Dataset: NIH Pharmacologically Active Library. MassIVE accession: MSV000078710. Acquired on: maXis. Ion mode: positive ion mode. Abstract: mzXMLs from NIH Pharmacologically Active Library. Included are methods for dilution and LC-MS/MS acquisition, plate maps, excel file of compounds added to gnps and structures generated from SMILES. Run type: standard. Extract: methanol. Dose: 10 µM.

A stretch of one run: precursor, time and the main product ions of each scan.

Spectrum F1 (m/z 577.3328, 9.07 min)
168.936		28
186.947		24
188.942		25
196.947		27
222.941		23
240.959		100
242.954		48
409.141		31
411.147		23
575.410		23

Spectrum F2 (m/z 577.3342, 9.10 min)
168.936		39
170.939		30
222.943		35
240.961		100
242.883		23
242.960		75
278.770		20
409.144		60
410.149		38
411.136		39

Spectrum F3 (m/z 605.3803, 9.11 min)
158.968		18
173.107		22
208.131		21
321.200		19
537.390		100
538.387		59
562.350		18
569.381		18
603.565		17
603.683		17

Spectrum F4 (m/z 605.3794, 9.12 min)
145.101		11
202.994		12
251.063		11
373.092		11
400.991		11
479.656		12
537.389		100
538.400		36
539.403		13
590.393		11

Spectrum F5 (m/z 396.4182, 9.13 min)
128.964		32
129.016		22
130.155		41
183.047		21
215.166		23
284.299		23
293.911		29
340.360		27
394.347		27
396.421		100

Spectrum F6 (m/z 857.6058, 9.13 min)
293.185		24
341.185		26
537.382		46
617.459		26
701.477		28
755.492		67
756.498		100
757.495		49
767.989		29
829.580		24

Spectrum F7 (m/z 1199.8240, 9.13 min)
89.867		4
150.065		4
427.163		4
522.542		4
537.395		100
538.391		24
539.396		12
540.381		5
685.433		14
686.433		4

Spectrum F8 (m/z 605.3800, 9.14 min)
185.159		34
254.776		29
299.159		37
517.093		31
537.395		100
538.392		85
539.386		46
540.407		58
603.411		29
603.748		32

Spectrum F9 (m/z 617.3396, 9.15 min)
168.935		21
180.946		23
186.952		22
240.958		100
242.958		31
409.143		48
410.143		17
577.331		78
579.329		25
580.339		20

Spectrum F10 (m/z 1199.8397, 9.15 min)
369.206		5
518.746		4
537.393		100
538.395		41
539.402		8
540.384		5
685.426		15
685.547		4
686.440		11
687.516		5

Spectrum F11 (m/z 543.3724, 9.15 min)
134.945		59
161.134		62
162.932		84
180.949		78
181.047		65
218.981		76
329.098		66
330.106		61
540.395		100
541.406		63

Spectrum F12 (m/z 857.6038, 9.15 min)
125.135		30
300.676		28
326.009		27
536.106		29
540.400		28
688.124		33
755.498		100
756.497		61
757.500		44
853.634		33

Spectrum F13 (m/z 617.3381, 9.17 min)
164.926		17
168.937		15
240.960		100
242.954		30
409.149		57
410.151		21
411.148		17
577.337		81
578.345		21
579.338		25

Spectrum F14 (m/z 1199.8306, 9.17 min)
220.175		4
256.147		4
399.677		4
415.987		4
535.903		4
537.394		100
538.397		31
539.396		11
685.434		13
686.437		9

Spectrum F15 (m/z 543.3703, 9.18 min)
164.101		51
180.942		100
184.999		52
216.984		64
220.002		57
331.102		86
404.153		82
509.158		62
540.402		63
541.395		79

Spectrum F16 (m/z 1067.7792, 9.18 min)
232.932		12
313.175		30
329.223		11
537.394		43
538.402		18
539.391		12
553.372		100
554.387		31
555.369		23
556.382		16

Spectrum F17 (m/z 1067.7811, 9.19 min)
313.182		34
418.211		11
537.392		35
551.423		14
553.376		100
554.377		41
555.358		18
555.390		11
556.374		13
677.986		12

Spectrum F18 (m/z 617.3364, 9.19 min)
168.935		26
222.989		21
240.957		100
241.963		22
242.955		55
329.105		22
409.145		27
411.147		32
577.341		41
579.342		21

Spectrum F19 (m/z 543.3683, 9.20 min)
144.077		49
173.005		53
182.918		48
216.981		58
331.112		72
335.110		49
360.193		57
405.136		54
492.469		48
540.398		100

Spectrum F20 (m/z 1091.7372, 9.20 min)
240.957		12
242.960		14
409.146		38
411.145		21
537.397		12
576.412		11
577.333		100
578.338		47
579.331		57
580.336		18

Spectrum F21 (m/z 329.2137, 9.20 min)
116.936		41
134.937		100
136.933		45
138.935		41
143.946		43
162.937		75
164.926		85
180.947		85
182.943		80
192.956		48

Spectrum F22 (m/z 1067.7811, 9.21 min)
312.183		11
313.178		53
537.396		28
538.404		27
539.402		12
551.415		12
553.375		100
554.377		30
555.384		19
767.665		9

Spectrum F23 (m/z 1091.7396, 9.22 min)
240.959		27
409.146		17
410.151		8
411.146		13
537.398		13
577.333		100
578.342		27
579.334		48
580.340		18
581.314		12

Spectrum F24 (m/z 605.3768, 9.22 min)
178.935		25
194.932		30
233.017		22
277.178		23
386.752		23
537.389		100
538.397		58
538.473		23
603.474		23
605.376		23

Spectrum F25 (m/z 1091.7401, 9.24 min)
240.961		31
409.147		52
410.146		15
411.141		24
537.390		16
577.334		100
578.335		63
579.333		65
580.336		32
581.334		14

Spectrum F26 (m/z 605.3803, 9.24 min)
209.123		28
289.100		38
331.107		31
342.415		33
472.244		34
537.390		100
538.396		38
539.392		31
589.083		29
603.362		31

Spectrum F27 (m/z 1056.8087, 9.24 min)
537.394		100
538.396		98
539.394		49
540.394		17

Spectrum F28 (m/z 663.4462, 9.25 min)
81.935		43
336.116		43
399.868		48
439.198		50
440.201		40
496.268		39
532.605		40
551.337		100
552.324		59
608.413		44

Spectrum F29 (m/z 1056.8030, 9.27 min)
411.025		3
537.392		100
538.397		91
538.519		4
539.393		50
540.399		21
541.393		8

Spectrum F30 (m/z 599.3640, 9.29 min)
144.962		37
198.973		26
199.044		33
216.983		100
234.995		35
385.175		41
386.174		33
403.174		51
405.176		40
599.369		40

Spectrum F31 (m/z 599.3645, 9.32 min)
144.962		52
198.981		35
214.915		45
216.983		96
234.995		68
253.011		35
385.172		100
387.166		32
403.186		56
599.362		54

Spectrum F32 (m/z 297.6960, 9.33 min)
110.972		43
140.919		72
158.930		99
170.926		52
186.922		46
214.915		47
216.981		100
232.928		88
234.993		65
250.940		51

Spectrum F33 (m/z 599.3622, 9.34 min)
144.966		59
197.122		37
198.972		95
214.920		56
216.983		100
234.992		63
385.171		69
387.164		37
403.182		58
599.364		38

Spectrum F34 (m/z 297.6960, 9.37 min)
126.950		66
158.924		100
163.887		49
164.964		41
180.937		43
198.978		41
209.863		43
216.993		42
236.009		41
256.194		42

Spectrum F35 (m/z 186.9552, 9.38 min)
90.946		51
97.988		40
100.932		50
116.974		48
118.970		57
128.878		41
130.956		100
131.956		49
142.051		39
170.956		39

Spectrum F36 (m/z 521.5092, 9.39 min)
134.095		83
224.891		78
230.885		76
312.879		75
324.831		81
395.485		78
425.059		80
431.158		86
470.683		100
484.265		76

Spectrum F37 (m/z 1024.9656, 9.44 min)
391.034		30
728.150		30
760.676		34
806.225		28
852.518		30
889.605		28
922.005		34
1001.935		100
1002.971		40
1003.944		44

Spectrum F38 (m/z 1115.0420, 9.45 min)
49.912		22
109.928		20
194.036		100
195.039		34
196.035		61
198.037		17
204.011		19
262.925		17
342.208		16
872.750		20

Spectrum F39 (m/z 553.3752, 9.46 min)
49.962		26
115.961		100
121.958		26
328.970		28
348.741		27
409.747		27
411.957		43
474.855		26
495.889		27
496.975		28

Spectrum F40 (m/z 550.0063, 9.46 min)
115.959		100
151.983		29
339.016		32
361.247		30
414.385		32
420.701		32
446.001		29
456.682		29
482.432		31
497.201		31

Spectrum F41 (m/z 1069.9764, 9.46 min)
154.098		42
164.982		100
166.983		42
174.978		84
177.977		42
537.390		58
579.313		43
769.109		50
787.181		58
1067.970		59

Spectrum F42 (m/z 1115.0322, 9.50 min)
152.897		16
160.985		14
176.010		15
176.035		12
194.033		100
196.033		58
197.034		37
207.993		15
866.540		13
991.431		12

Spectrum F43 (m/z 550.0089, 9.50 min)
115.960		100
116.966		44
117.959		81
319.932		51
339.856		46
349.106		44
395.478		43
420.232		43
424.465		49
471.262		45

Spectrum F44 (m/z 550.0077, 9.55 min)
115.961		100
117.957		37
167.036		24
330.944		26
342.252		24
367.974		26
409.823		30
495.742		25
512.144		24
532.150		24

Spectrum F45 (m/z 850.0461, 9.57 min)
204.090		46
335.328		63
348.091		45
411.953		46
509.741		61
523.949		47
543.959		47
598.477		50
808.002		75
809.003		100

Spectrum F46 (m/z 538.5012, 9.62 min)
102.097		75
235.927		78
254.966		68
345.370		79
371.924		68
395.476		73
395.992		100
396.436		62
401.353		73
404.497		71

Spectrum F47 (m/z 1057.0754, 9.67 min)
136.074		100
612.759		38
714.529		33
716.467		33
767.062		32
844.193		40
854.395		43
858.129		41
882.644		46
943.978		46

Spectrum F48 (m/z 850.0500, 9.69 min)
454.952		29
548.061		33
557.250		33
563.968		30
583.978		36
627.943		30
730.902		30
808.006		100
808.995		27
809.999		37

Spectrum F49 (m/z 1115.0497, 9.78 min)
150.954		16
194.035		100
195.100		16
196.033		65
197.039		15
198.104		18
202.017		16
206.023		15
529.293		21
871.022		24

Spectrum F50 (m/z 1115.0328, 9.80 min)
192.030		13
193.083		15
194.035		92
195.032		15
196.033		100
197.027		13
525.007		17
628.238		15
794.956		13
860.451		14

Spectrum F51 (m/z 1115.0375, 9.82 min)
165.071		15
178.025		18
183.794		20
191.105		15
194.038		100
195.035		27
196.030		56
197.031		24
568.048		16
780.372		16

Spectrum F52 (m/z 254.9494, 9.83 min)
141.885		50
160.914		68
165.900		100
168.924		43
183.910		59
214.966		49
217.932		42
234.947		45
235.912		50
236.952		50

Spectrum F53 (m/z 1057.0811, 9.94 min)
136.071		33
140.030		28
664.660		24
673.380		25
678.664		23
734.188		29
831.633		25
942.900		27
943.988		100
1030.993		24

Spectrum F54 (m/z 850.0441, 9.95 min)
255.882		27
323.394		30
403.937		27
408.326		30
538.782		27
565.967		26
633.302		24
673.499		24
807.999		100
808.990		45
